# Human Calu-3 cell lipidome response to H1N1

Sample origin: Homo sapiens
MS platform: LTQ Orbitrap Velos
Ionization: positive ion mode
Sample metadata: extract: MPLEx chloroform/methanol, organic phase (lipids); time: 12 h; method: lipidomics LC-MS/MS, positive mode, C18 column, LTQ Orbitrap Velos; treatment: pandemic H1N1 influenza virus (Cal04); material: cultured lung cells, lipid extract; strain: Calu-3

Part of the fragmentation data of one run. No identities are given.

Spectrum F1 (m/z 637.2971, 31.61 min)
peaks = {329.2378: 3, 330.2407: 3, 337.0187: 6, 393.0807: 16, 469.1102: 5, 525.1720: 40, 581.2343: 100, 637.2956: 16}

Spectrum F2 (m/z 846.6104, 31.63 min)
peaks = {118.0515: 6, 120.0232: 7, 142.0624: 8, 175.1523: 7, 184.0703: 100, 190.8472: 6, 221.7780: 7, 256.7969: 7, 276.7838: 8, 302.9128: 5, 368.1805: 6, 450.4100: 7, 550.1753: 6, 661.5992: 14, 759.5285: 10, 787.5289: 8}

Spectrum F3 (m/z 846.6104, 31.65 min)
peaks = {562.2977: 7, 564.4429: 7, 566.0262: 8, 575.6370: 7, 639.5121: 7, 661.5979: 100, 662.6586: 7, 726.6887: 8, 759.4738: 19, 760.6437: 8, 772.9468: 7, 786.3623: 13, 788.2393: 9, 790.2903: 9, 802.6028: 7, 828.5426: 50, 829.4622: 7, 837.0531: 9}

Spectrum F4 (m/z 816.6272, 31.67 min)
peaks = {97.0999: 7, 111.1156: 5, 117.0895: 9, 124.9982: 4, 131.0698: 3, 133.0841: 50, 146.9796: 2, 177.1093: 10, 184.0706: 100, 185.0753: 4, 527.3237: 2, 702.8428: 2}

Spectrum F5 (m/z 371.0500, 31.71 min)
peaks = {129.0566: 21, 147.0062: 22, 195.0007: 28, 241.2131: 31, 253.1356: 3, 259.2076: 100, 268.2925: 11, 269.0540: 5, 295.0831: 11, 311.0094: 16, 312.9191: 5, 315.2565: 5, 327.1822: 3, 329.0334: 91, 353.1650: 45, 354.2781: 8, 355.0818: 84, 362.2748: 3}

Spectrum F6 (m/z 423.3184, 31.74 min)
peaks = {311.2520: 10, 349.1808: 2, 363.1555: 5, 365.1990: 2, 367.2182: 43, 382.1838: 100, 404.2332: 3, 405.3005: 22, 406.2594: 5, 414.8902: 5}

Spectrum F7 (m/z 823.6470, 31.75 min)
peaks = {423.2689: 100, 461.4951: 5, 539.0961: 9, 540.1374: 5, 640.3762: 9, 641.5992: 4, 646.0483: 6, 682.5898: 7, 686.1621: 4, 691.2413: 5, 736.4631: 8, 763.8113: 8, 764.6520: 54, 780.6431: 5, 787.8478: 4, 805.3159: 20, 806.1471: 9, 812.4406: 8}

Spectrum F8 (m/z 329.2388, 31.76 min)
peaks = {121.0656: 6, 174.9932: 13, 177.0472: 8, 182.9023: 9, 195.1446: 6, 203.2009: 9, 209.1139: 27, 217.1165: 5, 237.2897: 5, 241.1156: 5, 251.0180: 60, 252.9676: 100, 255.1702: 11, 268.2749: 21, 269.0837: 21, 270.9441: 8, 311.1447: 73, 312.3787: 46}

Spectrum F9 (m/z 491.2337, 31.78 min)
peaks = {207.1558: 2, 263.3065: 5, 403.0035: 4, 431.5164: 4, 435.3083: 4, 449.2678: 2, 471.2707: 2, 473.4426: 15, 474.3609: 4, 482.8378: 3, 486.3073: 6, 487.2908: 7, 488.3633: 22, 489.2415: 100}

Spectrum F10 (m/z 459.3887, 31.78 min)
peaks = {116.9739: 10, 132.0052: 5, 134.0003: 40, 134.9843: 13, 157.9998: 24, 173.0303: 5, 174.0358: 3, 175.0261: 100, 176.0214: 3, 193.0371: 3, 227.9234: 3, 291.0755: 2, 316.8995: 6, 347.1351: 4, 400.9930: 3, 401.2443: 7, 403.1977: 8}

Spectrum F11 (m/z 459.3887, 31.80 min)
peaks = {134.0239: 13, 174.9254: 100, 176.0565: 6, 297.2024: 7, 326.2782: 8, 347.2829: 6, 381.4187: 12, 385.2260: 15, 399.3100: 25, 400.1736: 31, 401.2235: 74, 403.2684: 47, 415.2357: 6, 417.0063: 6, 429.5286: 13, 431.5231: 6, 441.2003: 73, 442.3125: 20}

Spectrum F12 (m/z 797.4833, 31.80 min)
peaks = {124.9987: 3, 146.9797: 16, 164.9178: 5, 184.0708: 100, 184.9840: 2, 185.0740: 13, 207.9944: 4, 345.3673: 2, 412.0669: 2, 592.5651: 10, 614.5498: 5, 738.5375: 19}

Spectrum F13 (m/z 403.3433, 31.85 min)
peaks = {175.1737: 6, 176.1034: 4, 254.1750: 4, 255.2706: 3, 257.2562: 4, 258.2476: 4, 272.2112: 5, 273.2192: 3, 276.2834: 4, 356.3529: 4, 357.4337: 5, 365.3962: 5, 366.3725: 38, 367.3465: 62, 383.3517: 4, 384.3610: 68, 385.3531: 100, 403.3457: 29}

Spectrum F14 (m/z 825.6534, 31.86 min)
peaks = {423.3014: 59, 424.3000: 100, 425.2828: 58, 541.3583: 4, 607.3386: 2, 618.5289: 2, 640.6658: 3, 765.6976: 4, 766.5670: 38, 767.6193: 3, 807.4640: 5}

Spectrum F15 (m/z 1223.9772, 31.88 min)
peaks = {246.8396: 26, 390.1095: 53, 413.0466: 42, 654.3384: 40, 823.6846: 29, 917.3185: 100, 942.6759: 45, 959.5768: 61, 1005.6603: 25, 1063.8656: 65, 1121.1167: 53, 1143.4464: 23, 1144.6071: 41, 1181.4127: 46, 1205.4647: 59, 1206.9562: 28, 1210.4093: 54, 1221.3844: 50}

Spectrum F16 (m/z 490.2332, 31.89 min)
peaks = {95.0845: 8, 97.1001: 8, 109.0999: 7, 123.1153: 4, 133.0995: 4, 147.1150: 3, 205.9713: 5, 206.9805: 4, 207.9823: 4, 222.9738: 100, 223.9751: 100, 224.9758: 44, 263.2336: 4, 485.1974: 7, 486.2014: 10, 487.2068: 28, 488.2165: 26, 490.2305: 34}

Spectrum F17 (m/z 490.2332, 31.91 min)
peaks = {206.0506: 5, 263.2305: 4, 264.2982: 2, 340.2067: 2, 402.1112: 4, 431.3004: 2, 432.2663: 3, 463.3696: 8, 469.1961: 2, 470.2670: 4, 471.2497: 11, 472.4192: 11, 473.4300: 9, 481.3811: 4, 485.5106: 4, 486.3419: 6, 487.2505: 100, 488.2405: 80}

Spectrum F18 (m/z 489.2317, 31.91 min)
peaks = {95.0844: 6, 97.1001: 5, 109.0998: 5, 121.0996: 3, 123.1153: 3, 133.0995: 3, 147.1148: 2, 205.9710: 4, 206.9796: 5, 222.9736: 100, 223.9750: 16, 224.9757: 14, 263.2334: 2, 400.9794: 2, 485.1992: 7, 486.2011: 9, 487.2138: 21, 489.2296: 26}

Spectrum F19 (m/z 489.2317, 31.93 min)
peaks = {263.2961: 6, 401.0076: 35, 430.7335: 3, 431.4674: 4, 433.3272: 5, 445.4228: 2, 446.3959: 3, 463.3066: 3, 469.2131: 3, 470.3589: 8, 471.3931: 13, 472.2991: 7, 480.7402: 5, 485.3203: 8, 486.2603: 14, 487.2293: 100}

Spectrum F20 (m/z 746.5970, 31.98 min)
peaks = {184.0251: 100, 184.9733: 4, 563.5756: 3, 605.5793: 10, 687.5269: 2, 703.5795: 3, 728.3650: 6, 729.5768: 2}

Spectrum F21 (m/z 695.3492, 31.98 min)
peaks = {124.8899: 5, 146.9798: 20, 157.1875: 6, 166.1132: 6, 184.0706: 100, 185.0741: 21, 186.0742: 12, 217.8406: 6, 226.9892: 6, 283.2065: 6, 294.9473: 24, 329.2370: 39, 330.2422: 15, 335.6722: 6, 532.2375: 7, 575.4871: 9, 650.6317: 5, 671.2010: 6}

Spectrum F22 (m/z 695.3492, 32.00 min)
peaks = {184.1378: 28, 295.0664: 19, 311.2341: 19, 329.3775: 55, 506.4401: 29, 507.5600: 19, 562.3095: 23, 596.5362: 23, 597.6311: 29, 634.4809: 27, 635.5245: 100, 636.5300: 57, 637.5571: 19, 658.4844: 31, 663.6173: 27, 672.9100: 20, 676.8373: 39, 677.5626: 39}

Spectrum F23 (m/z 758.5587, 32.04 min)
peaks = {183.9882: 100, 280.9990: 6, 364.3306: 2, 392.3688: 5, 420.4115: 3, 429.1399: 4, 503.0895: 8, 617.6190: 4, 698.4662: 4, 699.5734: 15, 700.4347: 3, 740.5448: 10, 741.4918: 9}

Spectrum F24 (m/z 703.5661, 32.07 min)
peaks = {183.9631: 100, 302.3550: 5, 364.1584: 10, 365.3101: 8, 420.2300: 5, 467.5127: 8, 485.2796: 9, 603.7559: 11, 615.3640: 6, 641.5797: 6, 643.5502: 11, 644.5521: 5, 647.4368: 11, 659.4812: 9, 676.8362: 5, 685.5426: 37, 686.4001: 15, 701.3904: 6}

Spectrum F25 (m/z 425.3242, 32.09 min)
peaks = {214.9706: 2, 243.1615: 5, 267.1202: 3, 299.1432: 2, 313.3216: 4, 323.2757: 3, 337.2986: 4, 343.1841: 3, 351.2307: 2, 365.2619: 6, 367.3045: 6, 369.2503: 3, 381.2943: 3, 383.2024: 6, 384.2161: 100, 393.4653: 2, 407.3045: 35, 408.3386: 13}

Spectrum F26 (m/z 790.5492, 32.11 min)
peaks = {184.0500: 10, 506.3665: 3, 591.4677: 3, 605.5734: 100, 649.5924: 5, 650.3730: 2, 692.5157: 3, 697.5604: 2, 703.4132: 2, 731.5037: 45, 762.5232: 3, 772.6367: 20, 773.6113: 2, 781.1929: 2}

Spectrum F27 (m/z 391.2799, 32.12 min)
peaks = {132.9644: 4, 141.1676: 5, 148.9757: 52, 166.9680: 13, 221.1531: 6, 222.9890: 7, 243.2433: 6, 261.0903: 73, 279.1644: 100, 289.3520: 5, 335.2327: 11, 341.3668: 4, 345.3423: 5, 347.2685: 11, 348.3195: 4, 350.2120: 28, 373.3389: 55, 374.2880: 4}

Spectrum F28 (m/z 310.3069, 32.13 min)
peaks = {135.1658: 3, 149.1443: 4, 163.1234: 3, 184.2129: 4, 195.1775: 2, 212.2058: 4, 226.2116: 3, 240.2575: 6, 254.3058: 3, 275.2564: 50, 292.1689: 6, 293.2833: 100}

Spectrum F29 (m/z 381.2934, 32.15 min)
peaks = {175.1277: 4, 179.0891: 6, 195.0714: 5, 205.1703: 6, 219.2688: 4, 263.2470: 4, 297.2121: 7, 317.2306: 4, 321.1985: 29, 323.3472: 13, 324.9918: 4, 337.1849: 10, 339.2594: 5, 345.2540: 14, 353.3666: 11, 360.8308: 5, 363.2294: 100, 364.1815: 11}

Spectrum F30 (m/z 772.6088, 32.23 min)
peaks = {184.1008: 23, 341.3402: 4, 385.3930: 4, 711.6484: 4, 713.3612: 8, 754.6018: 4, 755.6211: 100}

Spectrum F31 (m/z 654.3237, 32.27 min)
peaks = {187.0144: 6, 369.1013: 21, 371.2638: 9, 416.1768: 6, 548.4557: 6, 563.7540: 7, 567.2435: 7, 594.8835: 8, 596.2764: 13, 598.3039: 7, 601.3380: 6, 606.3937: 10, 618.4625: 11, 619.4399: 5, 636.2553: 54, 637.3010: 100, 638.1804: 11, 638.8420: 10}

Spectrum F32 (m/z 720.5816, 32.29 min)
peaks = {183.9739: 100, 329.3285: 4, 414.2940: 3, 437.1002: 3, 494.3719: 3, 504.4088: 3, 533.5322: 13, 605.7556: 3, 615.4498: 3, 635.5568: 41, 636.4509: 3, 662.3848: 4, 684.5265: 3, 688.9727: 4, 701.8514: 6, 702.6473: 9, 703.6263: 9, 704.3125: 3}

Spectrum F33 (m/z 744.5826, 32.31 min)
peaks = {183.9651: 100, 192.7721: 5, 437.2582: 5, 503.1574: 7, 504.3300: 5, 603.5765: 59, 632.3306: 16, 646.6237: 7, 659.4366: 10, 684.5305: 14, 685.4996: 16, 686.2876: 5, 687.4399: 15, 688.4104: 75, 708.4763: 5, 716.9895: 5, 726.6691: 15, 727.5093: 21}

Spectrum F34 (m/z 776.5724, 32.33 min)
peaks = {184.0175: 59, 186.1297: 11, 437.1435: 13, 492.3679: 12, 510.3188: 18, 568.4475: 17, 591.5907: 100, 596.4825: 17, 599.5331: 10, 660.1893: 10, 666.4120: 11, 701.2383: 11, 716.5919: 23, 733.4016: 11, 740.5789: 17, 744.3781: 26, 758.5769: 51, 759.6678: 49}

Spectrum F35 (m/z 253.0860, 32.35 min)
peaks = {95.0844: 7, 108.9251: 41, 109.0996: 10, 116.9665: 27, 126.9354: 8, 132.9612: 16, 137.1305: 5, 138.9912: 6, 150.9536: 14, 168.9816: 93, 192.9998: 14, 195.0334: 39, 211.0271: 11, 211.9093: 6, 229.9203: 100, 235.1636: 6, 235.2013: 8, 239.9157: 27}

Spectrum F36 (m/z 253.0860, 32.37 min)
peaks = {109.0508: 2, 123.0853: 4, 137.0818: 3, 147.0207: 3, 149.0498: 2, 165.1056: 3, 169.0062: 4, 174.9742: 5, 177.0609: 4, 189.0682: 2, 192.9592: 41, 194.9933: 100, 197.1289: 6, 207.2205: 9, 209.1903: 3, 211.0035: 59, 217.1845: 19, 235.1954: 71}

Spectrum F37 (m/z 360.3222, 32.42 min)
peaks = {105.0685: 14, 119.0841: 1, 122.0948: 36, 269.9622: 3, 271.9601: 1, 318.8503: 1, 319.8537: 2, 320.8500: 13, 330.8455: 3, 360.3220: 100}

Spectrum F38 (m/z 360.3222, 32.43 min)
peaks = {105.0499: 19, 122.1174: 49, 219.1198: 1, 240.2331: 2, 300.1284: 1, 301.0233: 1, 324.1502: 2, 332.1785: 2, 342.1834: 14, 343.2241: 9, 355.3695: 1, 360.3198: 100}

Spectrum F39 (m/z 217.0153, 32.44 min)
peaks = {98.9742: 2, 101.0585: 1, 111.0426: 7, 114.0898: 6, 115.0483: 2, 120.9801: 2, 129.0685: 1, 138.9906: 5, 155.0679: 25, 157.0944: 4, 158.0100: 2, 173.0784: 13, 174.9677: 1, 175.9826: 3, 177.0058: 11, 187.0010: 3, 199.0939: 2, 217.0148: 100}

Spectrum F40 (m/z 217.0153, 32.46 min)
peaks = {119.1510: 4, 127.1524: 4, 143.1171: 2, 147.1576: 11, 152.9379: 2, 155.0155: 18, 155.9985: 5, 157.0466: 100, 158.1120: 20, 173.0313: 42, 175.9832: 18, 183.0700: 4, 187.0957: 3, 189.1926: 2, 198.2436: 3, 199.0893: 39, 200.1603: 3}

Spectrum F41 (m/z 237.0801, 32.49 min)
peaks = {116.9665: 77, 134.9768: 10, 152.9870: 3, 195.0333: 100, 227.9221: 2, 237.0802: 7}

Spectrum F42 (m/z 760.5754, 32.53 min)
peaks = {183.9972: 100, 299.0620: 3, 485.3901: 3, 504.2620: 3, 505.1773: 6, 547.3602: 4, 575.5107: 13, 606.6959: 3, 617.4108: 27, 631.4840: 2, 675.3862: 2, 702.6360: 2, 704.4725: 6, 716.0302: 2, 742.4160: 9, 743.6105: 91}

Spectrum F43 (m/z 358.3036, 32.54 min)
peaks = {115.0374: 2, 227.9221: 4, 229.9201: 7, 239.9156: 2, 267.9637: 10, 269.9621: 21, 278.8094: 2, 300.8409: 5, 316.8543: 2, 317.8546: 3, 318.8519: 88, 328.8474: 20, 358.3029: 100}

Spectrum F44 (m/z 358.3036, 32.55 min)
peaks = {132.9544: 18, 233.9910: 7, 245.2336: 38, 246.2926: 44, 255.2208: 13, 256.1946: 10, 267.1722: 8, 269.0746: 14, 270.1515: 11, 296.2368: 11, 298.1921: 11, 313.1249: 26, 314.0906: 9, 317.2621: 15, 323.1917: 12, 331.2345: 7, 340.2178: 66, 341.2677: 100}

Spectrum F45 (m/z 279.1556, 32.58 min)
peaks = {148.9355: 22, 159.1409: 5, 165.1989: 2, 167.0728: 30, 199.1046: 3, 204.9610: 100, 206.0255: 3, 219.2269: 3, 220.9141: 5, 223.0798: 4, 233.0873: 3, 235.2086: 5, 237.1039: 12, 237.8511: 3, 243.2534: 9, 261.1893: 46, 262.0289: 10, 270.7984: 4}

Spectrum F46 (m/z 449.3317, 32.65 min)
peaks = {176.0554: 7, 242.9140: 20, 255.0593: 11, 334.3269: 5, 335.0294: 9, 337.1360: 14, 346.2550: 6, 361.2764: 7, 363.0930: 6, 364.1878: 14, 371.1027: 6, 389.2480: 24, 393.1673: 25, 405.2935: 6, 407.7054: 6, 413.1341: 9, 431.3155: 100, 432.1836: 14}

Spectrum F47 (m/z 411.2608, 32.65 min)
peaks = {125.1308: 6, 175.0130: 64, 217.0148: 9, 231.0748: 100, 299.1371: 2, 327.0733: 3, 355.1984: 51, 369.1202: 2, 411.2615: 7}

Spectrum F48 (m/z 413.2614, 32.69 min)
peaks = {129.0575: 2, 171.0723: 1, 255.1922: 5, 269.1663: 4, 273.2675: 1, 287.1912: 2, 301.1033: 24, 313.1689: 2, 335.1846: 2, 353.1562: 3, 355.1619: 2, 356.2205: 7, 357.1543: 20, 359.2388: 1, 369.1935: 1, 395.2238: 7, 396.2516: 5, 413.2552: 100}

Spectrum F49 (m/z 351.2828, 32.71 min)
peaks = {101.1120: 6, 127.1208: 9, 179.1365: 7, 233.2478: 11, 263.3095: 8, 276.1329: 6, 277.2243: 8, 291.3249: 15, 292.3004: 6, 293.0877: 9, 295.3456: 4, 309.3306: 6, 309.9541: 7, 321.3651: 6, 323.2827: 34, 333.3225: 100, 334.1952: 20, 349.2112: 6}

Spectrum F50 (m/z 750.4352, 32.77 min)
peaks = {152.0046: 4, 184.0706: 6, 185.0744: 1, 185.0910: 2, 219.1711: 6, 241.1527: 2, 314.1067: 20, 370.1689: 8, 532.2701: 19, 588.3315: 1, 750.4351: 100}

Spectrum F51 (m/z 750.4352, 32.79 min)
peaks = {183.9905: 3, 185.0608: 2, 241.1002: 2, 314.0404: 27, 370.1241: 10, 532.2950: 77, 533.2928: 6, 588.3384: 6, 750.4329: 100}

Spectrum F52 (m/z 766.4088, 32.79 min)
peaks = {133.0843: 8, 146.9795: 12, 184.0706: 73, 195.8190: 2, 247.2028: 5, 268.0211: 2, 291.2260: 7, 401.4514: 2, 443.1203: 3, 548.2454: 5, 561.5118: 3, 571.4168: 2, 583.4360: 4, 668.4600: 11, 707.4871: 11, 743.7792: 3, 750.4450: 3, 766.4099: 100}

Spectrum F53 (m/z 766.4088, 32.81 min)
peaks = {184.0544: 13, 291.2073: 5, 548.3294: 25, 562.2382: 6, 625.5311: 25, 643.5782: 7, 668.5923: 37, 681.1688: 13, 682.2152: 6, 706.3920: 8, 707.5331: 100, 720.4142: 7, 730.7297: 13, 738.7253: 7, 741.0986: 7, 747.9391: 10, 748.6105: 20, 749.5347: 77}

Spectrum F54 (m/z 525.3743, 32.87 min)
peaks = {184.1218: 15, 241.0266: 8, 341.2532: 9, 424.9776: 13, 441.1259: 15, 447.2263: 10, 464.1837: 11, 465.2370: 27, 466.3733: 9, 467.4204: 28, 469.1157: 100, 470.0844: 32, 481.2847: 11, 482.3276: 9, 497.3514: 8, 507.3548: 84, 508.5548: 16, 509.2314: 17}

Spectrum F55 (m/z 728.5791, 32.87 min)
peaks = {97.0999: 13, 111.1156: 6, 117.0895: 9, 131.0683: 5, 133.0841: 100, 146.9795: 5, 163.1097: 2, 177.1096: 26, 184.0706: 15, 219.1710: 5, 220.1755: 2, 221.1353: 3, 339.2847: 8, 545.4451: 3}

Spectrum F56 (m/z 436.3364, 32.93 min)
peaks = {211.1642: 3, 212.8410: 3, 279.3107: 2, 306.0330: 3, 321.8414: 4, 322.8913: 12, 324.9524: 10, 326.9628: 3, 391.2676: 100, 393.2654: 3, 418.2883: 6, 419.3847: 5, 426.7211: 4, 428.3848: 2}

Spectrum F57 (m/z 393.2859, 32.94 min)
peaks = {109.0998: 4, 139.8669: 3, 149.0211: 99, 150.0245: 100, 151.0259: 41, 155.0073: 5, 161.0856: 3, 167.0316: 8, 168.0345: 5, 169.0355: 4, 227.1844: 3, 231.7832: 3, 244.2645: 3, 306.2457: 3, 336.8117: 3, 349.0182: 3, 377.2880: 3, 393.2832: 5}

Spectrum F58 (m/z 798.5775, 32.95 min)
peaks = {91.8874: 3, 120.9646: 7, 184.0706: 100, 185.0747: 5, 207.9948: 50, 213.9313: 3, 367.0397: 3, 368.0253: 4, 438.5109: 3, 469.3774: 3, 480.7541: 4, 498.1469: 3, 587.4914: 3, 591.5695: 11, 658.4011: 4}

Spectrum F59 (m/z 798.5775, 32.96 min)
peaks = {184.1297: 9, 207.9852: 12, 591.6500: 100, 592.3746: 4, 613.5814: 20, 644.3929: 4, 709.6687: 5, 711.6844: 13, 713.4674: 8, 718.5201: 6, 739.6010: 41, 740.9587: 8, 742.5952: 7, 755.4943: 7, 766.4802: 5, 771.6743: 4, 780.6018: 33, 781.7815: 5}

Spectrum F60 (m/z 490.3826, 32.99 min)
peaks = {317.2099: 6, 349.1880: 5, 378.1422: 13, 391.2983: 100, 395.3792: 7, 416.2721: 6, 430.2111: 15, 431.1118: 7, 432.1345: 7, 433.0695: 9, 434.3691: 9, 446.7841: 8, 454.2452: 5, 471.3538: 12, 472.4168: 6, 473.2587: 31, 481.5177: 17, 482.8994: 6}
